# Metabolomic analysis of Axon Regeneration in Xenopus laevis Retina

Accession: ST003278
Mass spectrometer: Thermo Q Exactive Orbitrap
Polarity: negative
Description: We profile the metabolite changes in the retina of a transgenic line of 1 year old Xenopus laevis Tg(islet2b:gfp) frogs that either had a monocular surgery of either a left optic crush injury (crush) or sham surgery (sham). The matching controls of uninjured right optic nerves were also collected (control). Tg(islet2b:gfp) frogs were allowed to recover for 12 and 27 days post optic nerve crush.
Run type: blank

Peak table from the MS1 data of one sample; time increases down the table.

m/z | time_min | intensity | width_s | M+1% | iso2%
158.873 | 1.23 | 6.7e3 | 30 | - | -
159.878 | 1.23 | 6.7e3 | 21 | - | -
341.240 | 1.23 | 6.7e3 | 53 | - | -
132.873 | 1.23 | 5.1e3 | 61 | - | -
172.940 | 1.23 | 5.0e3 | 110 | - | -
148.952 | 1.23 | 4.8e3 | 35 | - | -
216.877 | 1.23 | 4.8e3 | 48 | - | -
203.844 | 1.23 | 4.6e3 | 39 | - | -
161.849 | 1.23 | 4.1e3 | 18 | - | -
265.851 | 1.23 | 4.1e3 | 42 | - | -
452.923 | 1.23 | 4.0e3 | 12 | - | -
326.188 | 1.23 | 3.9e3 | 58 | - | -
217.865 | 1.23 | 3.8e3 | 44 | - | -
90.993 | 1.23 | 3.8e3 | 25 | - | -
168.836 | 1.23 | 3.7e3 | 32 | - | -
196.892 | 1.23 | 3.5e3 | 25 | - | -
312.172 | 1.23 | 3.4e3 | 28 | - | -
218.098 | 1.23 | 3.4e3 | 23 | - | -
97.897 | 1.23 | 2.4e3 | 41 | - | -
172.080 | 1.34 | 1.2e4 | 24 | - | -
132.852 | 1.34 | 6.3e3 | 34 | - | -
496.109 | 1.34 | 3.8e3 | 49 | - | -
126.904 | 1.34 | 3.4e3 | 50 | - | -
168.875 | 1.34 | 2.9e3 | 28 | - | -
172.109 | 1.42 | 9.3e3 | 26 | - | -
179.878 | 1.42 | 6.0e3 | 51 | - | -
518.074 | 1.42 | 5.7e3 | 33 | - | -
134.851 | 1.42 | 3.8e3 | 33 | - | -
537.016 | 1.42 | 3.7e3 | 101 | - | -
346.214 | 1.42 | 3.4e3 | 28 | - | -
167.005 | 1.42 | 3.2e3 | 35 | - | -
451.039 | 1.42 | 3.1e3 | 16 | - | -
330.092 | 1.42 | 3.0e3 | 37 | - | -
230.986 | 1.42 | 3.0e3 | 51 | - | -
172.027 | 1.46 | 9.7e3 | 33 | - | -
157.874 | 1.46 | 7.6e3 | 18 | - | -
159.981 | 1.46 | 3.1e3 | 16 | - | -
209.833 | 1.49 | 2.0e4 | 42 | - | -
214.879 | 1.49 | 1.4e4 | 35 | - | -
180.813 | 1.49 | 1.0e4 | 72 | - | -
